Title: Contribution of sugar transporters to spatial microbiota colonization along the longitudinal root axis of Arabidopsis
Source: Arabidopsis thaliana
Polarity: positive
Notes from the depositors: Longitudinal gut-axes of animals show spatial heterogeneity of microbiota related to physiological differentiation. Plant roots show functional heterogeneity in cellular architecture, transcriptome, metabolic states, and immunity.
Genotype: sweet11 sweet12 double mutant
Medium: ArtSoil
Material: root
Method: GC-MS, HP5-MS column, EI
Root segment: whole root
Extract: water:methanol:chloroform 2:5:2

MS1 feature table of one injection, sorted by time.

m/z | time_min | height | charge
191.0 | 16.10 | 4.4e3 | 1
331.1 | 16.10 | 2.0e3 | -
243.1 | 16.10 | 3.3e3 | -
231.0 | 16.10 | 1.9e3 | -
229.0 | 16.10 | 1.9e3 | -
204.1 | 16.10 | 8.7e3 | -
271.1 | 16.10 | 4.1e3 | -
169.0 | 16.10 | 3.9e3 | -
327.1 | 16.16 | 1.7e3 | -
319.1 | 16.16 | 1.6e3 | -
443.1 | 16.24 | 1.6e3 | 1
441.2 | 16.24 | 5.3e3 | 1
456.2 | 16.24 | 4.6e3 | 1
189.0 | 16.24 | 4.0e3 | -
230.0 | 16.24 | 2.8e3 | -
161.0 | 16.24 | 2.4e3 | -
103.1 | 16.24 | 1.4e4 | 1
291.1 | 16.24 | 1.0e4 | -
205.1 | 16.24 | 8.6e3 | -
293.1 | 16.24 | 5.9e3 | 1
143.0 | 16.24 | 4.4e3 | 1
292.1 | 16.24 | 4.0e3 | -
206.1 | 16.24 | 3.4e3 | -
243.1 | 16.24 | 3.2e3 | -
190.1 | 16.24 | 2.9e3 | -
419.2 | 16.24 | 2.8e3 | 1
203.0 | 16.24 | 2.3e3 | -
135.0 | 16.24 | 2.2e3 | -
382.1 | 16.24 | 2.2e3 | 1
215.0 | 16.24 | 1.9e3 | -
433.2 | 16.25 | 1.3e4 | -
367.2 | 16.25 | 1.3e4 | 1
434.2 | 16.25 | 7.2e3 | 1
393.2 | 16.25 | 6.9e3 | 1
507.3 | 16.25 | 6.2e3 | 1
343.1 | 16.25 | 3.6e3 | -
177.0 | 16.25 | 2.6e3 | 1
231.0 | 16.25 | 2.1e3 | -
175.0 | 16.25 | 2.1e3 | -
157.0 | 16.25 | 2.0e3 | -
85.0 | 16.25 | 2.0e3 | -
345.1 | 16.25 | 1.6e3 | -
344.1 | 16.25 | 1.6e3 | -
417.1 | 16.25 | 2.0e3 | 1
279.0 | 16.25 | 1.5e3 | -
207.0 | 16.26 | 1.4e4 | 1
341.0 | 16.26 | 6.8e3 | 1
282.0 | 16.26 | 6.8e3 | -
415.0 | 16.26 | 5.3e3 | 1
503.1 | 16.26 | 4.5e3 | 1
295.0 | 16.26 | 4.4e3 | 1
283.0 | 16.26 | 4.0e3 | 1
326.9 | 16.26 | 2.9e3 | -
325.0 | 16.26 | 2.0e3 | -
399.0 | 16.26 | 2.0e3 | 1
339.0 | 16.26 | 1.6e3 | -
460.9 | 16.26 | 1.6e3 | -
429.1 | 16.27 | 7.7e3 | 1
358.1 | 16.27 | 7.2e3 | 1
400.9 | 16.27 | 3.6e3 | 1
505.1 | 16.27 | 1.7e3 | 1
535.0 | 16.27 | 1.6e3 | 1
232.1 | 16.27 | 1.0e4 | 1
117.0 | 16.35 | 5.5e3 | -
132.0 | 16.36 | 3.6e3 | -
327.2 | 16.36 | 4.8e3 | 1
145.0 | 16.36 | 1.9e3 | -
319.1 | 16.44 | 7.9e3 | 1
205.1 | 16.44 | 4.4e3 | -
83.1 | 16.44 | 1.7e3 | -
327.3 | 16.44 | 1.1e4 | 1
217.1 | 16.44 | 4.3e3 | -
89.0 | 16.44 | 1.5e3 | -
290.1 | 16.48 | 3.4e3 | -
316.1 | 16.50 | 3.3e3 | 1
204.0 | 16.55 | 2.7e3 | -
221.0 | 16.55 | 2.1e3 | -
97.0 | 16.59 | 3.0e3 | -
139.0 | 16.59 | 2.8e3 | -
83.1 | 16.59 | 1.8e3 | -
143.0 | 16.59 | 1.7e3 | -
229.1 | 16.59 | 1.7e3 | -
157.1 | 16.60 | 5.5e3 | 1
155.0 | 16.60 | 2.6e3 | -
111.0 | 16.60 | 1.6e3 | -
319.1 | 16.64 | 5.0e3 | 1
205.1 | 16.64 | 3.4e3 | -
355.0 | 16.68 | 2.6e3 | -
282.0 | 16.68 | 2.3e3 | -
283.0 | 16.68 | 1.7e3 | 1
295.1 | 16.68 | 8.9e3 | 1
281.0 | 16.68 | 6.8e3 | -
369.1 | 16.68 | 5.9e3 | 1
341.0 | 16.68 | 1.9e3 | 1
97.0 | 16.69 | 3.6e3 | -
229.1 | 16.69 | 3.2e3 | 1
143.0 | 16.69 | 2.3e3 | -
157.1 | 16.70 | 9.1e3 | 1
126.0 | 16.70 | 7.3e3 | -
139.1 | 16.70 | 4.2e3 | 1
111.0 | 16.70 | 3.0e3 | -
83.0 | 16.70 | 2.4e3 | -
125.0 | 16.70 | 1.6e3 | -
231.0 | 16.70 | 1.5e3 | -
155.0 | 16.70 | 3.5e3 | -
218.1 | 16.76 | 2.1e3 | -
221.0 | 16.78 | 3.4e3 | -
299.1 | 16.82 | 1.6e3 | 1
139.1 | 16.85 | 3.1e3 | -
67.0 | 16.86 | 1.0e4 | -
81.1 | 16.86 | 1.0e4 | -
96.1 | 16.86 | 6.9e3 | -
157.1 | 16.86 | 6.9e3 | 1
82.1 | 16.86 | 6.1e3 | -
150.1 | 16.86 | 5.5e3 | -
178.1 | 16.86 | 4.4e3 | -
68.0 | 16.86 | 3.9e3 | -
136.1 | 16.86 | 3.9e3 | -
155.0 | 16.86 | 3.3e3 | -
111.0 | 16.86 | 2.9e3 | -
123.1 | 16.86 | 2.8e3 | -
122.0 | 16.86 | 2.8e3 | -
137.0 | 16.86 | 2.0e3 | -
151.0 | 16.86 | 2.0e3 | -
99.0 | 16.86 | 1.6e3 | -
262.2 | 16.86 | 8.7e3 | 1
109.1 | 16.86 | 5.5e3 | -
135.1 | 16.86 | 5.2e3 | -
97.1 | 16.86 | 5.2e3 | -
121.0 | 16.86 | 4.8e3 | -
83.1 | 16.86 | 4.3e3 | -
110.1 | 16.86 | 4.3e3 | -
94.1 | 16.86 | 4.1e3 | -
220.2 | 16.86 | 3.8e3 | -
229.1 | 16.86 | 3.2e3 | -
164.1 | 16.86 | 2.8e3 | -
124.1 | 16.86 | 2.6e3 | -
163.0 | 16.86 | 2.3e3 | -
138.1 | 16.86 | 1.9e3 | -
201.0 | 16.86 | 1.8e3 | -
177.0 | 16.86 | 1.6e3 | -
187.0 | 16.87 | 2.0e3 | -
132.0 | 16.89 | 4.7e3 | -
185.0 | 16.89 | 2.6e3 | -
129.0 | 16.89 | 1.2e4 | -
145.0 | 16.89 | 8.1e3 | -
98.0 | 16.89 | 4.2e3 | -
222.2 | 16.89 | 3.9e3 | 1
264.2 | 16.89 | 3.7e3 | 1
84.1 | 16.89 | 3.6e3 | -
180.1 | 16.89 | 2.4e3 | -
116.0 | 16.89 | 2.3e3 | -
199.0 | 16.90 | 3.7e3 | -
152.1 | 16.90 | 1.6e3 | -
354.2 | 16.90 | 1.6e3 | -
314.3 | 16.91 | 1.2e4 | 1
160.0 | 16.91 | 2.3e3 | -
262.1 | 16.91 | 1.9e3 | -
337.2 | 16.91 | 3.0e3 | 1
136.1 | 16.91 | 3.0e3 | -
163.1 | 16.91 | 2.5e3 | -
178.1 | 16.91 | 1.7e3 | -
177.0 | 16.91 | 1.6e3 | -
92.0 | 16.91 | 1.5e3 | -
93.1 | 16.92 | 8.5e3 | -
108.1 | 16.92 | 7.9e3 | -
80.0 | 16.92 | 6.0e3 | -
135.0 | 16.92 | 5.8e3 | -
91.0 | 16.92 | 5.4e3 | -
94.1 | 16.92 | 5.3e3 | -
121.1 | 16.92 | 5.2e3 | -
105.0 | 16.92 | 4.0e3 | -
119.0 | 16.92 | 3.6e3 | -
122.1 | 16.92 | 3.5e3 | -
173.1 | 16.92 | 2.7e3 | -
218.1 | 16.92 | 2.7e3 | -
159.0 | 16.92 | 2.0e3 | -
120.0 | 16.92 | 1.6e3 | -
95.1 | 16.92 | 1.1e4 | -
107.0 | 16.92 | 7.2e3 | -
335.2 | 16.92 | 5.9e3 | 1
143.0 | 16.92 | 1.9e3 | -
164.1 | 16.92 | 1.7e3 | -
350.2 | 16.92 | 1.6e3 | 1
357.1 | 16.93 | 2.0e3 | -
299.0 | 16.93 | 1.6e3 | -
339.3 | 16.93 | 1.1e4 | 1
217.1 | 16.96 | 6.9e3 | -
337.2 | 16.96 | 2.0e3 | -
393.1 | 16.96 | 1.7e3 | -
202.0 | 16.96 | 1.6e3 | -
262.1 | 16.97 | 2.4e3 | -
189.0 | 16.97 | 2.1e3 | -
364.1 | 16.97 | 2.4e3 | -
394.2 | 16.97 | 1.9e3 | -
305.1 | 16.97 | 1.6e3 | -
357.2 | 16.99 | 1.3e4 | 1
372.2 | 16.99 | 1.9e3 | -
168.1 | 17.05 | 3.1e3 | -
189.0 | 17.05 | 2.8e3 | -
67.0 | 17.05 | 1.5e4 | -
72.1 | 17.05 | 1.4e4 | -
84.1 | 17.05 | 1.4e4 | -
215.1 | 17.05 | 1.2e4 | 1
241.1 | 17.05 | 1.2e4 | -
109.1 | 17.05 | 1.2e4 | -
105.0 | 17.05 | 1.1e4 | -
61.0 | 17.05 | 1.1e4 | 1
188.1 | 17.05 | 9.7e3 | -
99.1 | 17.05 | 9.6e3 | -
112.1 | 17.05 | 9.1e3 | -
135.1 | 17.05 | 8.3e3 | 1
121.1 | 17.05 | 7.3e3 | -
199.1 | 17.05 | 7.1e3 | -
173.1 | 17.05 | 7.0e3 | -
93.0 | 17.05 | 6.8e3 | -
107.0 | 17.05 | 6.1e3 | -
154.1 | 17.05 | 6.0e3 | -
157.0 | 17.05 | 5.9e3 | -
285.2 | 17.05 | 5.7e3 | -
174.1 | 17.05 | 5.6e3 | -
96.1 | 17.05 | 5.6e3 | -
115.0 | 17.05 | 5.4e3 | -
213.1 | 17.05 | 5.3e3 | 1
68.1 | 17.05 | 4.8e3 | -
82.1 | 17.05 | 4.7e3 | -
123.1 | 17.05 | 4.5e3 | -
272.2 | 17.05 | 4.4e3 | -
91.0 | 17.05 | 4.3e3 | -
86.0 | 17.05 | 3.9e3 | -
139.1 | 17.05 | 3.4e3 | -
210.1 | 17.05 | 3.2e3 | -
140.1 | 17.05 | 2.4e3 | -
88.1 | 17.05 | 2.2e3 | -
237.1 | 17.05 | 2.2e3 | -
175.0 | 17.05 | 2.1e3 | -
90.0 | 17.05 | 2.0e3 | -
286.1 | 17.05 | 2.0e3 | -
284.1 | 17.05 | 1.9e3 | -
224.2 | 17.05 | 1.9e3 | -
219.0 | 17.05 | 1.8e3 | -
266.1 | 17.05 | 1.8e3 | -
102.0 | 17.05 | 1.7e3 | -
271.2 | 17.06 | 1.4e4 | -
85.1 | 17.06 | 1.3e4 | -
89.0 | 17.06 | 1.0e4 | -
70.1 | 17.06 | 9.5e3 | -
327.2 | 17.06 | 9.5e3 | 1
255.1 | 17.06 | 8.6e3 | -
229.1 | 17.06 | 7.2e3 | -
311.2 | 17.06 | 6.8e3 | 1
125.1 | 17.06 | 5.9e3 | -
101.0 | 17.06 | 5.7e3 | -
355.3 | 17.06 | 5.3e3 | -
223.2 | 17.06 | 5.3e3 | -
244.1 | 17.06 | 5.2e3 | -
283.2 | 17.06 | 5.2e3 | -
269.1 | 17.06 | 4.9e3 | -
339.3 | 17.06 | 4.2e3 | -
87.0 | 17.06 | 4.0e3 | -
113.1 | 17.06 | 3.5e3 | -
110.0 | 17.06 | 3.3e3 | -
167.1 | 17.06 | 2.9e3 | -
153.1 | 17.06 | 2.7e3 | -
141.1 | 17.06 | 2.4e3 | -
163.0 | 17.06 | 2.1e3 | -
325.1 | 17.06 | 1.9e3 | -
94.0 | 17.06 | 1.7e3 | -
273.1 | 17.06 | 1.7e3 | -
151.0 | 17.06 | 1.5e3 | -
200.1 | 17.06 | 1.8e3 | -
291.1 | 17.08 | 5.7e3 | -
292.1 | 17.08 | 2.8e3 | -
190.1 | 17.09 | 1.9e3 | -
217.1 | 17.09 | 7.8e3 | -
318.1 | 17.09 | 5.5e3 | -
345.1 | 17.09 | 4.6e3 | -
319.1 | 17.09 | 2.3e3 | -
191.1 | 17.09 | 1.2e4 | 1
398.1 | 17.09 | 8.0e3 | 1
422.1 | 17.09 | 7.8e3 | 1
204.1 | 17.09 | 6.3e3 | -
305.1 | 17.09 | 4.6e3 | -
407.1 | 17.09 | 3.9e3 | 1
370.1 | 17.09 | 3.7e3 | -
373.0 | 17.09 | 3.3e3 | 1
394.1 | 17.09 | 3.1e3 | -
497.2 | 17.09 | 2.9e3 | 1
433.2 | 17.09 | 2.8e3 | -
245.0 | 17.09 | 2.7e3 | -
205.0 | 17.09 | 2.6e3 | -
256.0 | 17.09 | 2.6e3 | -
142.0 | 17.09 | 2.3e3 | -
432.2 | 17.09 | 2.3e3 | -
331.1 | 17.09 | 2.2e3 | -
589.3 | 17.09 | 2.1e3 | 1
231.1 | 17.09 | 1.8e3 | -
332.1 | 17.09 | 1.8e3 | -
371.1 | 17.09 | 1.7e3 | -
587.3 | 17.10 | 6.8e3 | 1
369.1 | 17.10 | 6.8e3 | -
270.1 | 17.10 | 6.0e3 | -
230.1 | 17.10 | 5.2e3 | -
239.0 | 17.10 | 5.1e3 | 1
169.0 | 17.10 | 3.4e3 | -
181.0 | 17.10 | 3.2e3 | -
308.0 | 17.10 | 2.6e3 | 1
389.1 | 17.10 | 2.2e3 | 1
383.1 | 17.10 | 2.1e3 | 1
306.1 | 17.10 | 2.0e3 | -
367.1 | 17.10 | 1.9e3 | -
280.0 | 17.10 | 1.5e3 | -
225.0 | 17.10 | 3.4e3 | -
387.1 | 17.10 | 3.4e3 | 1
395.1 | 17.10 | 1.5e3 | -
195.0 | 17.10 | 1.5e3 | -
218.1 | 17.12 | 4.2e3 | -
157.0 | 17.12 | 3.2e3 | -
253.0 | 17.12 | 2.0e3 | -
197.0 | 17.12 | 1.7e3 | -
156.1 | 17.12 | 1.3e4 | -
183.1 | 17.12 | 9.9e3 | -
325.1 | 17.12 | 9.9e3 | 1
128.1 | 17.12 | 9.4e3 | -
100.0 | 17.12 | 5.0e3 | -
155.0 | 17.12 | 3.5e3 | -
210.0 | 17.12 | 3.2e3 | -
297.1 | 17.12 | 3.1e3 | -
154.0 | 17.12 | 3.0e3 | -
274.1 | 17.12 | 2.7e3 | -
216.0 | 17.12 | 2.5e3 | -
139.0 | 17.12 | 2.3e3 | -
346.1 | 17.12 | 2.1e3 | -
114.0 | 17.12 | 1.9e3 | -
232.0 | 17.12 | 1.7e3 | -
158.0 | 17.12 | 1.7e3 | -
488.2 | 17.12 | 1.6e3 | -
182.0 | 17.12 | 1.6e3 | -
324.1 | 17.12 | 2.9e3 | -
259.1 | 17.12 | 2.8e3 | -
516.2 | 17.12 | 2.4e3 | -
426.1 | 17.12 | 2.3e3 | 1
188.0 | 17.12 | 1.8e3 | -
200.1 | 17.18 | 2.1e3 | -
172.0 | 17.19 | 3.9e3 | -
334.1 | 17.19 | 7.1e3 | -
393.1 | 17.19 | 2.0e3 | -
395.1 | 17.19 | 1.5e3 | -
103.0 | 17.20 | 1.0e4 | 1
221.0 | 17.20 | 2.9e3 | -
189.0 | 17.20 | 2.2e3 | -
230.1 | 17.20 | 1.8e3 | -
335.1 | 17.20 | 3.9e3 | 1
394.1 | 17.20 | 3.0e3 | -
305.1 | 17.20 | 2.3e3 | -
364.1 | 17.20 | 1.9e3 | -
173.0 | 17.20 | 1.7e3 | -
253.0 | 17.26 | 1.9e3 | -
489.1 | 17.29 | 1.8e3 | 1
341.0 | 17.29 | 9.8e3 | 1
295.1 | 17.29 | 8.2e3 | 1
267.0 | 17.29 | 5.4e3 | 1
415.0 | 17.29 | 4.3e3 | 1
208.0 | 17.29 | 3.8e3 | -
327.0 | 17.29 | 3.6e3 | -
369.1 | 17.29 | 2.8e3 | -
297.0 | 17.29 | 2.7e3 | 1
209.0 | 17.29 | 2.7e3 | -
265.0 | 17.29 | 2.4e3 | -
460.9 | 17.29 | 1.7e3 | 1
339.0 | 17.29 | 1.6e3 | 1
401.0 | 17.29 | 4.4e3 | 1
325.0 | 17.29 | 3.3e3 | 1
503.1 | 17.29 | 3.0e3 | 1
205.0 | 17.29 | 2.8e3 | -
145.0 | 17.29 | 2.1e3 | -
399.0 | 17.29 | 1.8e3 | -
403.0 | 17.29 | 1.5e3 | 1
156.0 | 17.30 | 1.6e3 | -
144.1 | 17.31 | 1.9e3 | -
174.0 | 17.32 | 1.8e3 | -
70.0 | 17.32 | 3.1e3 | -
284.2 | 17.33 | 6.1e3 | 1
152.1 | 17.33 | 2.7e3 | -
123.0 | 17.33 | 1.9e3 | -
361.1 | 17.37 | 2.6e3 | 1
331.1 | 17.38 | 2.6e3 | 1
396.1 | 17.39 | 1.6e3 | -
117.0 | 17.39 | 7.5e3 | -
116.0 | 17.39 | 3.3e3 | -
368.1 | 17.39 | 2.0e3 | -
161.1 | 17.39 | 1.9e3 | -
100.9 | 17.39 | 1.8e3 | -
203.0 | 17.56 | 3.2e3 | -
98.1 | 17.57 | 4.0e3 | -
85.0 | 17.58 | 2.6e3 | -
205.0 | 17.61 | 2.6e3 | -
290.1 | 17.62 | 6.9e3 | 1
319.1 | 17.62 | 3.0e3 | -
295.1 | 17.69 | 7.6e3 | -
